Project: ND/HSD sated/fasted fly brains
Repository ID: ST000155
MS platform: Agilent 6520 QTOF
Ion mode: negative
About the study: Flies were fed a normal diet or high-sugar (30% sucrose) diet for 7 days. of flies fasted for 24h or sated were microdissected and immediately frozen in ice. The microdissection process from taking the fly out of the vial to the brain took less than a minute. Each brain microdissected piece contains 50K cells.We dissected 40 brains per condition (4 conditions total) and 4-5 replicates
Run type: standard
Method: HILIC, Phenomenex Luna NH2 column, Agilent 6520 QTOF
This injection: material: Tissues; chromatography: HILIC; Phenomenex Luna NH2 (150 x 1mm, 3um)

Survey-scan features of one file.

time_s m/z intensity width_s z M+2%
502 286.911 2.2e3 134 - -
511 207.011 1.5e4 9 1 7
521 143.107 3.9e3 12 1 -
524 110.975 2.2e3 10 - -
526 133.991 2.8e3 11 - -
530 285.099 2.3e3 81 - -
560 210.924 2.3e3 18 - -
569 247.046 2.3e3 29 - -
580 247.043 2.2e3 20 - -
581 232.924 7.9e3 151 - -
581 286.911 3.6e3 57 - -
596 242.176 1.1e4 14 1 -
621 178.966 2.9e3 99 - -
629 125.043 4.9e3 75 - -
630 161.009 6.0e3 93 1 -
644 255.233 2.6e3 174 - -
683 292.891 2.0e3 152 - -
699 254.959 2.3e3 19 - -
720 294.903 5.9e3 74 - -
721 204.969 3.3e3 69 - -
721 276.942 2.4e3 77 - -
723 59.015 1.3e4 70 - -
723 228.931 3.5e3 79 - -
723 334.895 3.0e3 69 - -
723 232.925 2.8e3 15 - -
723 352.944 2.6e3 46 - -
723 310.932 2.2e3 10 - -
723 352.863 1.9e3 64 - -
724 141.016 5.3e4 67 1 -
724 176.983 1.4e4 86 1 -
724 188.939 1.0e4 88 - -
724 246.980 7.4e3 57 1 -
724 286.972 3.6e3 52 - -
724 305.022 3.3e3 48 - -
724 270.939 3.0e3 52 - -
724 400.866 2.7e3 55 - -
724 156.954 2.5e3 44 - -
724 410.986 2.4e3 44 - -
725 328.983 4.7e3 50 1 13
725 198.964 4.1e3 79 - -
725 345.014 2.5e3 49 - -
726 368.975 2.3e3 46 - -
727 223.020 2.6e3 46 - -
727 181.008 2.5e3 66 - -
734 127.001 3.0e3 18 - -
748 437.085 5.3e3 16 1 -
763 254.957 3.6e3 7 - -
764 270.937 2.4e3 22 - -
768 156.953 2.5e3 26 - -
774 122.967 3.0e3 120 - -
775 116.963 4.6e3 162 - -
777 204.913 2.6e3 101 - -
779 254.959 3.4e3 93 - -
786 156.952 2.7e3 74 - -
786 138.942 2.0e3 128 - -
787 194.939 3.7e3 181 - -
788 198.964 2.6e3 18 - -
794 163.024 2.9e3 21 - -
798 254.960 2.7e3 19 - -
819 174.953 2.0e3 19 - -
834 286.910 2.2e3 38 1 -
841 292.893 2.3e3 37 - -
873 195.050 2.3e3 21 - -
887 310.900 2.2e3 42 1 26
906 957.970 2.0e3 298 - -
908 154.947 1.9e4 144 - -
908 136.936 5.3e3 133 - -
909 174.955 3.5e3 112 - -
909 210.920 3.3e3 96 - -
911 155.946 2.4e3 126 - -
913 173.957 3.8e3 128 - -
913 270.881 2.1e3 57 - -
915 192.902 1.9e3 79 - -
920 310.901 3.2e3 55 - -
931 364.888 2.5e3 46 - -
932 232.924 2.0e4 72 - -
932 233.924 3.6e3 55 - -
932 234.922 2.8e3 57 - -
932 132.936 2.8e3 82 - -
933 286.911 7.0e3 55 - -
934 292.891 6.1e3 61 - -
942 288.909 3.4e3 58 - -
944 208.934 3.7e3 52 - -
951 685.085 2.1e3 17 - -
952 562.035 2.3e4 17 1 -
952 272.957 1.9e3 15 - -
953 540.054 3.7e5 14 1 4
953 662.101 2.2e5 14 1 6
953 993.657 8.4e3 10 2 -
953 722.033 5.3e3 17 - -
953 601.078 2.7e3 11 2 -
953 426.022 2.4e3 15 - -
953 756.021 2.2e3 18 1 -
954 578.009 3.4e4 17 1 12
954 836.066 1.1e4 10 1 20
954 993.661 8.0e3 12 2 -
954 684.082 6.7e3 17 - -
954 738.020 2.1e3 18 - -
955 408.011 3.3e3 15 - -
955 665.108 2.5e3 13 - -
957 914.043 3.4e3 14 - -
975 700.058 2.5e3 13 1 -
1009 364.889 4.0e3 119 - -
1015 310.902 5.0e3 165 1 -
1022 288.909 5.0e3 158 - -
1023 366.886 2.1e3 68 - -
1031 214.914 2.1e3 72 - -
1045 705.992 2.9e3 183 1 -
1054 210.927 3.6e3 161 - -
1054 173.960 2.9e3 10 - -
1055 287.912 2.0e3 123 - -
1056 232.925 2.6e4 167 - -
1058 286.912 1.0e4 158 - -
1061 208.934 6.4e3 159 - -
1063 214.914 2.1e3 86 - -
1081 174.956 2.9e3 53 - -
1087 364.888 2.6e3 5 - -
1096 287.912 2.1e3 34 - -
1101 370.869 3.2e3 82 - -
1103 234.923 4.0e3 166 - -
1103 293.891 2.0e3 140 - -
1105 172.958 3.5e4 170 - -
1105 154.947 2.4e4 169 - -
1105 174.956 3.2e3 47 - -
1105 155.947 2.9e3 110 - -
1106 233.925 4.2e3 87 - -
1108 306.076 5.9e3 20 1 9
1108 364.889 3.0e3 33 - -
1109 312.904 2.1e3 80 - -
1117 280.096 3.7e3 10 1 -
1118 436.050 2.6e3 7 - -
1121 352.858 3.3e3 77 - -
1121 536.807 2.3e3 34 1 -
1122 248.972 6.8e3 9 - -
1122 456.831 5.5e3 31 - -
1122 293.892 2.1e3 25 - -
1123 329.030 2.9e4 8 1 3
1123 414.874 4.0e3 42 - -
1123 476.840 3.7e3 35 1 20
1123 552.818 2.2e3 42 - -
1124 291.084 6.6e4 9 1 3
1124 534.808 6.7e3 35 1 -
1124 518.849 3.5e3 21 - -
1124 351.013 2.9e3 9 - -
1124 164.012 2.6e3 8 - -
1125 136.937 5.8e3 172 - -
1125 430.837 2.0e3 12 - -
1126 396.865 1.6e4 40 1 26
1126 474.842 1.4e4 34 1 -
1126 292.891 8.9e3 165 - -
1126 335.902 3.5e3 57 - -
1126 412.825 3.4e3 50 - -
1126 578.816 3.2e3 32 - -
1127 336.899 1.4e4 64 1 20
1127 395.868 3.9e3 32 - -
1127 473.845 3.3e3 31 - -
1127 274.881 2.0e3 112 - -
1128 344.006 1.0e4 8 1 -
1128 258.921 5.7e3 99 - -
1128 173.958 4.0e3 86 - -
1128 440.873 2.3e3 42 1 -
1129 399.101 2.5e3 5 - -
1130 168.992 3.0e3 5 - -
1131 156.946 2.3e3 102 - -
1132 173.963 3.6e3 14 - -
1132 165.021 2.9e3 9 1 -
1133 237.995 2.4e3 14 - -
1135 173.010 6.3e3 4 - -
1135 198.963 1.9e3 9 - -
1136 117.026 2.9e4 7 1 -
1136 392.949 3.4e3 7 1 -
1136 73.034 3.2e3 11 - -
1137 236.995 2.1e4 11 1 7
1137 71.020 5.9e3 12 - -
1137 134.023 5.2e3 13 - -
1137 235.997 5.2e3 11 - -
1137 139.006 3.8e3 4 - -
1137 207.076 2.7e3 11 - -
1138 133.021 1.0e5 11 1 1
1138 115.011 2.6e4 10 1 -
1138 572.084 4.5e3 14 1 6
1138 313.977 3.3e3 12 - -
1138 241.011 2.5e3 18 - -
1139 275.028 1.5e4 10 1 5
1139 314.973 1.4e4 11 1 11
1139 137.034 1.3e4 11 - -
1139 308.998 7.3e3 10 1 -
1139 279.041 4.6e3 9 - -
1139 274.032 4.2e3 8 - -
1139 464.954 2.1e3 10 - -
1140 386.976 9.7e3 8 1 15
1140 136.944 3.5e3 11 - -
1140 464.949 2.1e3 9 - -
1142 291.090 5.5e3 5 1 -
1143 363.039 7.2e3 5 - -
1143 390.995 5.3e3 11 - -
1144 305.032 5.7e3 10 - -
1144 165.026 4.5e3 11 - -
1144 448.999 3.9e3 10 - -
1144 328.969 3.0e3 9 - -
